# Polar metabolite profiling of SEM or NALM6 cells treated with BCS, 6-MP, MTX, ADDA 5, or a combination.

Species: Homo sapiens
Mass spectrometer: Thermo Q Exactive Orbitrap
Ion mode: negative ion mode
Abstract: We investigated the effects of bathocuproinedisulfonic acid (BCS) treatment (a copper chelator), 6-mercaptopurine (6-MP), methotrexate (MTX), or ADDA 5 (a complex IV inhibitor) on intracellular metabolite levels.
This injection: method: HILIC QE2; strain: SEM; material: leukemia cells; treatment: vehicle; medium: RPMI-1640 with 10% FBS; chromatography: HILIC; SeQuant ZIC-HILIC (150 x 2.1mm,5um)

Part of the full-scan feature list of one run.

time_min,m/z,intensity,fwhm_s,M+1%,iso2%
10.81,115.005,2.1e6,16,4,-
10.81,319.012,1.1e6,8,12,-
10.81,453.089,3.0e5,18,-,-
10.81,193.036,2.4e5,12,-,-
10.84,243.062,1.3e6,12,9,-
10.84,350.073,3.5e5,16,19,-
10.84,121.042,2.4e5,18,-,-
10.84,318.015,2.4e5,9,-,-
10.86,273.073,3.2e6,13,12,-
10.86,345.058,1.6e6,13,13,4
10.86,356.063,3.0e5,11,-,-
10.86,242.055,2.8e5,12,-,-
10.86,183.042,2.6e5,13,-,-
10.88,236.042,2.7e5,12,-,-
10.89,192.052,1.6e6,10,7,-
10.89,213.052,2.9e5,18,-,-
10.89,359.007,2.0e5,10,-,-
10.89,283.057,2.0e5,10,-,-
10.91,465.089,1.4e6,13,18,-
10.91,94.981,2.8e6,30,-,-
10.91,322.078,2.6e5,20,-,-
10.91,134.047,2.0e5,10,-,-
10.93,365.037,4.7e5,13,-,-
10.94,173.010,2.6e6,25,7,-
10.94,96.970,1.0e6,40,-,-
10.94,170.995,7.6e5,12,-,-
10.96,266.088,9.8e5,10,12,-
10.96,338.073,6.6e5,13,11,-
10.96,155.001,3.4e5,34,-,-
10.96,118.016,2.7e5,16,-,-
10.96,78.959,2.6e5,21,-,-
10.96,146.011,2.1e5,10,-,-
10.96,452.050,2.1e5,10,12,-
10.98,389.017,3.6e5,10,16,-
11.01,96.960,2.0e5,43,-,-
11.03,332.063,8.5e5,18,19,-
11.03,365.084,2.3e6,16,13,-
11.03,289.033,2.1e5,12,-,-
11.03,237.026,2.0e5,18,-,-
11.06,135.025,1.8e6,10,-,-
11.06,88.988,1.3e6,7,-,-
11.06,135.072,1.2e6,7,-,-
11.06,135.024,5.6e5,12,-,-
11.06,208.047,3.0e5,15,-,-
11.08,86.025,2.4e5,24,-,-
11.08,247.046,2.2e5,17,-,-
11.10,438.982,1.1e6,13,17,3
11.10,534.970,6.3e5,16,31,-
11.10,378.037,3.1e5,29,-,-
11.11,456.993,2.9e6,19,20,-
11.11,94.981,2.7e6,4,-,-
11.11,426.021,2.5e6,15,-,-
11.11,415.037,1.7e6,20,14,-
11.11,117.021,1.6e6,12,-,-
11.11,263.976,1.1e6,15,-,-
11.11,307.048,1.1e6,19,14,-
11.11,647.006,9.3e5,10,27,9
11.11,282.020,4.8e5,11,-,-
11.11,273.025,2.7e5,15,24,-
11.11,438.022,2.4e5,34,-,-
11.11,757.967,2.0e5,9,-,-
11.11,368.486,2.0e5,6,-,-
11.13,735.982,2.9e6,13,35,24
11.13,351.038,1.6e6,41,-,-
11.13,134.049,1.5e6,16,-,-
11.13,89.024,1.5e6,25,-,-
11.13,392.904,1.2e6,13,18,-
11.13,279.053,9.8e5,34,13,-
11.13,367.486,8.1e5,9,23,-
11.13,72.993,6.3e5,9,-,-
11.13,157.013,5.5e5,46,-,-
11.13,545.968,4.5e5,16,-,-
11.13,281.464,2.5e5,8,40,-
11.15,427.026,3.1e5,12,28,-
11.16,437.019,1.7e6,37,-,-
11.16,88.988,1.3e6,28,-,-
11.16,264.473,8.7e5,9,-,-
11.16,306.052,3.1e5,17,-,-
11.16,587.980,2.2e5,17,-,-
11.16,226.018,2.1e5,3,-,-
11.18,379.033,1.2e6,30,-,-
11.18,303.036,2.9e5,21,28,-
11.18,135.036,1.4e6,18,-,-
11.18,134.990,1.1e6,6,-,-
11.18,78.959,5.1e5,15,-,-
11.18,304.982,5.0e5,49,-,-
11.18,422.993,4.6e5,25,-,-
11.18,136.037,3.7e5,15,-,-
11.18,281.051,3.0e5,14,-,-
11.18,458.040,2.5e5,16,-,-
11.20,307.067,2.0e5,19,-,-
11.20,363.068,1.3e6,26,-,-
11.20,291.083,7.3e5,33,16,-
11.20,402.995,6.4e5,14,11,-
11.20,350.042,4.3e5,40,-,-
11.23,266.052,3.8e5,11,-,-
11.23,278.057,2.7e5,19,-,-
11.25,76.970,3.7e5,42,-,-
11.25,104.036,3.4e5,13,-,-
11.25,135.042,2.9e5,6,-,-
11.28,363.038,3.6e5,22,20,-
11.28,334.041,2.8e5,12,-,-
11.30,459.001,3.2e5,31,-,-
11.33,135.026,1.0e6,12,-,-
11.33,335.073,9.3e5,12,15,-
11.33,368.008,8.4e5,13,19,3
11.33,309.047,3.3e5,14,13,-
11.35,132.032,1.4e6,12,-,-
11.35,175.037,8.9e5,12,-,-
11.35,96.960,4.5e5,21,-,-
11.35,317.015,3.3e5,12,14,-
11.35,362.084,2.5e5,33,-,-
11.37,241.012,4.5e5,12,-,-
11.38,357.970,6.3e5,15,16,-
11.38,99.009,5.5e5,6,-,-
11.38,391.033,4.9e5,4,-,-
11.40,261.948,7.2e5,15,8,11
11.43,201.053,1.2e6,12,7,-
11.43,228.997,7.7e5,46,-,-
11.43,96.970,6.8e5,30,-,-
11.43,372.004,2.4e5,13,-,-
11.43,158.011,2.4e5,39,-,-
11.45,117.021,7.3e5,25,-,-
11.45,146.019,2.4e5,39,-,-
11.47,341.073,9.0e5,12,-,-
11.50,96.960,7.2e5,12,-,-
11.53,422.039,3.2e6,21,12,-
11.53,404.028,1.7e6,21,16,-
11.53,421.043,1.0e6,22,-,-
11.53,303.084,9.2e5,12,-,-
11.53,285.073,6.9e5,9,11,-
11.53,99.009,5.0e5,7,-,-
11.53,403.032,4.4e5,21,-,-
11.53,214.017,2.3e5,34,-,-
11.55,451.073,2.8e5,18,22,-
11.55,128.000,2.5e6,39,-,-
11.55,87.009,9.0e5,12,-,-
11.55,135.026,6.1e5,13,-,-
11.55,359.073,5.9e5,18,17,-
11.55,144.032,2.2e5,37,-,-
11.58,334.010,1.2e6,12,-,-
11.58,206.031,9.5e5,18,9,-
11.58,188.021,6.4e5,40,-,-
11.58,334.022,4.2e5,12,21,-
11.58,237.026,4.1e5,24,-,-
11.58,246.990,2.1e5,9,-,-
11.58,368.977,2.1e5,12,6,-
11.59,277.057,2.3e5,16,-,-
11.60,88.988,9.9e5,4,-,-
11.60,149.010,8.5e5,12,-,-
11.60,263.022,5.4e5,11,-,-
11.60,72.993,4.6e5,18,-,-
11.60,235.046,3.7e5,15,16,-
11.60,402.011,2.4e5,15,-,-
11.60,350.054,2.2e5,19,-,-
11.60,365.018,1.9e5,12,29,-
11.63,488.051,4.4e5,18,24,-
11.63,254.979,2.9e5,15,-,-
11.63,360.058,2.3e5,21,-,-
11.65,293.050,2.6e5,19,-,-
11.65,335.043,2.4e5,21,-,-
11.70,517.997,2.0e5,25,30,-
11.72,94.981,2.8e6,34,-,-
11.72,96.960,1.0e6,10,-,-
11.72,337.022,5.1e5,8,11,-
11.72,440.998,3.3e5,13,19,-
11.72,179.021,2.3e5,10,-,-
11.72,134.990,2.1e5,9,-,-
11.75,88.988,2.9e6,9,-,-
11.75,424.042,1.9e6,10,-,-
11.75,406.044,7.8e5,13,16,-
11.75,439.035,4.7e5,9,15,-
11.75,365.036,3.1e5,16,21,-
11.75,353.054,2.1e5,10,-,-
11.77,165.034,4.0e5,12,-,-
11.77,381.079,3.7e5,21,20,-
11.77,367.050,2.4e5,13,17,-
11.77,405.048,2.4e5,12,-,-
11.77,417.053,2.1e5,10,-,-
11.77,397.062,2.1e5,21,-,-
11.79,409.099,9.5e5,19,15,4
11.79,267.036,9.1e5,13,12,-
11.79,578.960,8.8e5,21,28,14
11.80,424.055,1.3e6,18,9,-
11.80,96.960,1.1e6,4,-,-
11.80,348.058,4.1e5,16,-,-
11.80,423.058,3.9e5,16,-,-
11.80,381.049,2.3e5,13,-,-
11.80,285.025,2.3e5,16,-,-
11.80,393.048,2.2e5,3,-,-
11.82,572.123,2.7e5,10,24,-
11.82,460.052,2.0e5,11,-,-
11.82,147.031,3.3e6,19,5,-
11.82,426.058,2.9e6,10,-,-
11.82,100.988,2.2e6,9,-,-
11.82,87.009,1.9e6,21,-,-
11.82,362.085,1.9e6,15,15,6
11.82,441.050,9.2e5,12,15,6
11.82,409.043,5.5e5,37,-,-
11.82,290.099,2.2e5,13,-,-
